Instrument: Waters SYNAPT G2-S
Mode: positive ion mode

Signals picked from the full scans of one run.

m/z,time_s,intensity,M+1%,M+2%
223.905,118,1.9e2,-,-
190.942,119,2.0e2,-,-
266.133,120,2.0e2,-,-
160.916,121,2.1e2,-,-
279.861,121,2.1e2,-,-
260.915,121,1.8e2,-,-
179.912,122,2.3e2,-,-
162.099,123,2.1e2,-,-
299.059,123,2.0e2,-,-
176.984,126,2.4e2,-,-
184.968,127,4.3e2,-,-
194.952,127,2.9e2,-,-
248.954,127,2.1e2,-,-
170.977,128,9.7e2,-,-
258.861,128,2.0e2,-,-
156.961,129,4.6e2,-,-
166.944,130,2.2e2,-,-
246.920,130,2.1e2,-,-
138.963,130,1.8e2,-,-
174.900,131,2.2e2,-,-
244.935,131,2.1e2,-,-
174.990,131,2.0e2,-,-
172.975,135,1.8e2,-,-
170.924,137,2.6e2,-,-
172.941,137,1.9e2,-,-
270.916,138,2.0e2,-,-
232.952,138,1.8e2,-,-
191.917,139,2.2e2,-,-
111.010,140,3.6e2,-,-
248.898,140,3.2e2,-,-
246.922,140,2.3e2,-,-
232.926,140,1.8e2,-,-
224.913,141,2.0e2,-,-
236.877,141,1.8e2,-,-
224.126,142,5.5e2,-,-
230.867,144,2.3e2,-,-
287.903,144,1.8e2,-,-
223.905,145,2.1e2,-,-
190.940,146,1.8e2,-,-
180.974,147,2.6e2,-,-
201.921,147,2.2e2,-,-
174.985,148,3.3e2,-,-
232.884,150,2.0e2,-,-
273.885,150,1.8e2,-,-
174.951,151,3.1e2,-,-
234.950,151,2.3e2,-,-
198.908,151,2.0e2,-,-
298.881,151,2.0e2,-,-
278.833,152,2.2e2,-,-
264.870,153,1.9e2,-,-
285.276,154,1.8e2,-,-
246.901,155,3.7e2,-,-
198.917,155,2.5e2,-,-
232.908,155,1.9e2,-,-
246.919,155,1.9e2,-,-
140.966,158,2.3e2,-,-
274.895,159,2.0e2,-,-
172.975,159,1.8e2,-,-
371.099,164,2.0e2,-,-
232.882,165,2.0e2,-,-
171.977,165,1.9e2,-,-
236.876,167,2.0e2,-,-
188.920,167,1.8e2,-,-
234.951,168,2.2e2,-,-
232.924,168,1.8e2,-,-
248.895,171,2.3e2,-,-
174.985,172,2.7e2,-,-
240.888,173,2.2e2,-,-
156.973,174,2.8e2,-,-
179.913,174,1.8e2,-,-
197.919,175,2.5e2,-,-
190.942,175,1.9e2,-,-
250.962,176,2.4e2,-,-
235.869,176,1.9e2,-,-
166.958,177,3.6e2,-,-
116.963,177,3.5e2,-,-
142.983,179,3.3e2,-,-
246.921,179,2.2e2,-,-
167.916,180,1.8e2,-,-
116.931,182,2.5e2,-,-
170.924,182,2.2e2,-,-
232.885,182,2.0e2,-,-
247.891,182,1.9e2,-,-
224.919,183,2.2e2,-,-
116.971,183,2.2e2,-,-
298.878,183,2.0e2,-,-
297.873,184,1.9e2,-,-
190.995,185,3.0e2,-,-
219.934,185,2.3e2,-,-
241.884,185,2.2e2,-,-
194.923,185,2.0e2,-,-
232.906,186,1.9e2,-,-
170.990,189,3.9e2,-,-
276.906,189,2.3e2,-,-
230.928,191,2.8e2,-,-
154.932,191,2.1e2,-,-
200.979,192,4.6e2,-,-
299.290,192,3.3e2,-,-
178.947,192,1.9e2,-,-
198.918,193,2.1e2,-,-
174.933,194,1.8e2,-,-
258.949,195,1.8e2,-,-
279.862,197,2.2e2,-,-
276.902,199,2.0e2,-,-
154.982,201,3.0e2,-,-
119.049,201,1.9e2,-,-
232.881,203,1.9e2,-,-
174.986,205,2.5e2,-,-
172.985,208,3.4e2,-,-
250.959,208,2.0e2,-,-
287.901,208,1.8e2,-,-
287.904,209,2.5e2,-,-
180.974,210,2.8e2,-,-
157.044,210,2.5e2,-,-
172.991,212,3.3e2,-,-
240.888,212,3.2e2,-,-
241.883,212,2.1e2,-,-
174.950,214,3.4e2,-,-
125.038,214,2.6e2,-,-
245.076,214,2.4e2,-,-
240.886,214,2.2e2,-,-
205.010,214,2.1e2,-,-
304.901,214,2.1e2,-,-
247.890,215,1.8e2,-,-
235.168,217,2.3e2,-,-
174.971,217,2.0e2,-,-
208.955,218,2.0e2,-,-
188.972,220,2.1e2,-,-
247.890,220,1.8e2,-,-
198.917,221,1.8e2,-,-
184.939,223,1.9e2,-,-
201.886,224,1.9e2,-,-
172.985,226,2.7e2,-,-
183.098,226,2.2e2,-,-
135.044,226,1.9e2,-,-
327.863,227,2.7e2,-,-
198.909,227,1.9e2,-,-
254.868,228,2.9e2,-,-
248.902,228,2.5e2,-,-
261.021,228,2.0e2,-,-
194.942,228,2.0e2,-,-
193.907,229,1.8e2,-,-
181.932,230,2.5e2,-,-
249.885,230,2.1e2,-,-
174.990,232,2.9e2,-,-
235.869,232,1.8e2,-,-
198.915,233,2.3e2,-,-
194.925,233,1.9e2,-,-
241.885,234,2.0e2,-,-
196.958,235,2.9e2,-,-
224.917,235,2.7e2,-,-
192.139,235,2.6e2,-,-
203.004,237,4.6e2,-,-
262.982,237,2.0e2,-,-
309.856,237,1.8e2,-,-
194.908,238,2.8e2,-,-
208.133,238,1.9e2,-,-
193.930,239,1.9e2,-,-
198.984,240,7.4e2,-,-
134.974,240,2.5e2,-,-
167.019,240,2.3e2,-,-
259.910,241,2.4e2,-,-
217.031,242,1.9e2,-,-
194.925,242,1.8e2,-,-
263.902,244,2.1e2,-,-
272.879,245,2.8e2,-,-
286.893,245,1.8e2,-,-
230.930,246,3.1e2,-,-
527.243,246,1.9e2,-,-
260.917,247,2.4e2,-,-
250.962,249,2.4e2,-,-
194.956,251,2.3e2,-,-
263.897,251,1.9e2,-,-
208.914,252,2.1e2,-,-
250.963,253,2.8e2,-,-
139.051,253,1.8e2,-,-
286.889,253,1.8e2,-,-
125.107,254,2.0e2,-,-
184.994,255,5.2e2,-,-
232.885,255,2.0e2,-,-
170.925,255,1.8e2,-,-
141.071,256,1.8e2,-,-
233.072,258,2.3e2,-,-
190.944,258,2.3e2,-,-
277.920,259,1.9e2,-,-
136.922,260,2.2e2,-,-
215.088,260,1.8e2,-,-
135.942,262,2.2e2,-,-
157.084,263,4.3e2,-,-
136.988,267,2.7e2,-,-
168.998,268,1.9e2,-,-
208.956,269,2.7e2,-,-
202.042,269,2.4e2,-,-
270.917,270,3.1e2,-,-
279.865,270,2.9e2,-,-
245.078,270,2.7e2,-,-
259.907,270,2.3e2,-,-
172.985,272,2.4e2,-,-
309.851,272,1.8e2,-,-
276.911,273,2.0e2,-,-
198.912,274,2.0e2,-,-
258.952,276,2.0e2,-,-
224.919,277,2.6e2,-,-
184.977,277,1.9e2,-,-
198.918,278,2.0e2,-,-
282.904,278,1.8e2,-,-
210.169,279,2.0e2,-,-
180.961,279,2.0e2,-,-
197.152,279,1.9e2,-,-
194.940,279,1.9e2,-,-
264.871,281,2.3e2,-,-
254.867,281,1.9e2,-,-
223.944,281,1.8e2,-,-
245.186,282,3.3e2,-,-
152.980,282,3.0e2,-,-
211.937,282,2.3e2,-,-
305.157,283,1.2e3,-,-
202.043,284,3.2e2,-,-
321.128,284,2.4e2,-,-
201.074,284,2.0e2,-,-
268.922,284,1.9e2,-,-
164.970,284,1.8e2,-,-
246.922,284,1.8e2,-,-
168.993,285,2.3e2,-,-
141.072,285,2.2e2,-,-
251.163,286,2.8e2,-,-
168.999,286,2.0e2,-,-
264.979,286,1.8e2,-,-
228.179,287,7.6e2,19,-
262.983,287,2.7e2,-,-
154.982,287,2.5e2,-,-
206.154,287,2.2e2,-,-
209.165,288,9.7e2,-,-
311.129,288,2.0e2,-,-
217.104,290,6.2e3,12,-
210.950,290,2.7e2,-,-
265.131,291,3.4e3,15,-
233.184,291,3.9e2,-,-
249.158,293,1.9e4,12,-
227.176,293,5.5e3,-,-
144.959,293,2.7e2,-,-
306.160,293,2.5e2,-,-
240.891,294,2.1e2,-,-
144.997,295,3.4e2,-,-
267.130,296,4.6e2,-,-
206.917,296,3.3e2,-,-
274.897,296,2.3e2,-,-
100.112,297,4.1e2,-,-
215.090,297,2.0e2,-,-
335.167,298,2.3e2,-,-
146.975,298,2.2e2,-,-
151.033,298,1.9e2,-,-
287.905,298,1.9e2,-,-
224.922,299,1.8e2,-,-
152.980,300,2.0e2,-,-
272.916,300,1.8e2,-,-
172.096,302,2.7e2,-,-
294.920,302,1.9e2,-,-
231.120,303,2.9e2,-,-
212.946,303,2.2e2,-,-
158.017,303,2.0e2,-,-
187.094,304,2.8e2,-,-
160.015,304,2.3e2,-,-
254.870,304,1.9e2,-,-
391.284,304,1.8e2,-,-
203.052,305,2.9e2,-,-
192.139,305,2.0e2,-,-
217.020,307,2.1e2,-,-
303.082,307,1.8e2,-,-
220.905,308,2.3e2,-,-
194.961,309,1.8e2,-,-
144.998,309,1.8e2,-,-
277.920,311,2.0e2,-,-
242.926,312,2.2e2,-,-
107.028,313,1.9e2,-,-
251.924,314,2.3e2,-,-
264.874,314,2.2e2,-,-
182.191,315,1.0e3,-,-
136.939,315,1.8e2,-,-
217.021,317,2.3e2,-,-
258.150,317,1.8e2,-,-
184.979,317,1.8e2,-,-
157.084,318,1.1e3,-,-
289.125,318,3.2e2,-,-
206.978,318,2.3e2,-,-
284.893,318,1.9e2,-,-
142.984,318,1.8e2,-,-
135.942,318,1.8e2,-,-
254.871,318,1.8e2,-,-
277.126,320,2.1e2,-,-
294.919,320,1.8e2,-,-
248.863,321,2.0e2,-,-
288.921,321,1.9e2,-,-
194.953,321,1.8e2,-,-
194.910,322,2.7e2,-,-
297.875,322,2.3e2,-,-
194.939,323,2.0e2,-,-
199.943,324,1.8e2,-,-
178.947,325,1.9e2,-,-
242.926,326,1.8e2,-,-
244.094,327,2.0e2,-,-
258.952,327,1.9e2,-,-
272.876,327,1.9e2,-,-
183.194,328,2.4e2,-,-
214.966,328,1.9e2,-,-
139.051,329,2.2e2,-,-
188.973,329,1.8e2,-,-
184.970,330,2.1e2,-,-
189.020,330,1.8e2,-,-
205.012,332,3.7e2,-,-
198.959,332,2.4e2,-,-
224.922,332,2.3e2,-,-
116.965,332,2.1e2,-,-
221.161,332,1.9e2,-,-
217.019,333,2.9e2,-,-
195.088,334,4.2e2,-,-
194.935,334,2.0e2,-,-
414.271,335,3.0e2,-,-
242.924,335,2.1e2,-,-
172.101,337,2.3e2,-,-
161.132,337,2.2e2,-,-
130.984,337,1.9e2,-,-
261.131,338,7.3e3,11,3
277.104,338,6.8e2,-,-
275.110,338,2.3e2,-,-
201.110,339,4.6e2,-,-
149.962,339,1.9e2,-,-
114.092,339,1.8e2,-,-
213.110,340,6.6e2,-,-
267.130,340,4.9e2,-,-
259.910,340,2.7e2,-,-
217.022,340,2.4e2,-,-
209.953,340,2.4e2,-,-
287.904,340,2.1e2,-,-
245.099,341,3.1e2,-,-
196.133,341,2.1e2,-,-
170.915,341,2.1e2,-,-
154.931,341,2.0e2,-,-
365.158,342,4.1e2,-,-
258.151,342,2.0e2,-,-
208.912,342,1.8e2,-,-
203.048,343,2.0e2,-,-
233.184,344,4.6e2,-,-
215.090,346,1.9e2,-,-
206.957,346,1.8e2,-,-
160.014,347,1.9e2,-,-
265.131,348,5.5e3,-,-
350.187,348,5.6e2,-,-
212.950,348,2.0e2,-,-
100.112,349,5.1e2,-,-
271.264,349,3.7e2,-,-
475.326,349,3.5e2,-,-
311.128,349,3.0e2,-,-
327.101,349,2.2e2,-,-
209.165,350,1.4e3,19,-
270.917,350,3.1e2,-,-
230.957,350,2.2e2,-,-
123.044,350,1.9e2,-,-
227.176,351,9.3e3,14,2
240.889,351,2.7e2,-,-
139.054,351,1.8e2,-,-
249.158,352,3.8e4,-,-
266.135,352,9.0e2,-,-
365.157,352,5.1e2,-,-
527.244,352,2.2e2,-,-
181.933,352,1.9e2,-,-
197.919,352,1.8e2,-,-
349.184,353,3.9e3,-,-
203.053,353,3.4e2,-,-
273.095,353,2.4e2,-,-
144.959,353,2.2e2,-,-
268.132,353,2.0e2,-,-
327.202,355,5.1e2,-,-
294.923,355,2.0e2,-,-
208.958,356,2.0e2,-,-
282.907,356,2.0e2,-,-
251.163,357,4.8e2,-,-
274.900,357,1.8e2,-,-
291.142,358,3.3e2,-,-
172.096,358,2.3e2,-,-
282.222,358,2.2e2,-,-
363.162,358,2.1e2,-,-
277.880,358,1.9e2,-,-
151.001,358,1.8e2,-,-
138.055,359,4.0e2,-,-
189.001,360,2.9e2,-,-
878.342,360,1.8e2,-,-
350.187,361,4.4e2,31,-
190.996,361,2.0e2,-,-
203.037,362,1.9e2,-,-
365.108,364,3.6e2,-,-
246.921,364,1.8e2,-,-
231.120,366,4.8e2,-,-
194.938,366,2.1e2,-,-
216.128,366,1.8e2,-,-
199.009,367,4.1e2,-,-
284.895,367,1.8e2,-,-
272.266,368,2.1e2,-,-
282.908,368,1.8e2,-,-
210.113,369,2.2e2,-,-
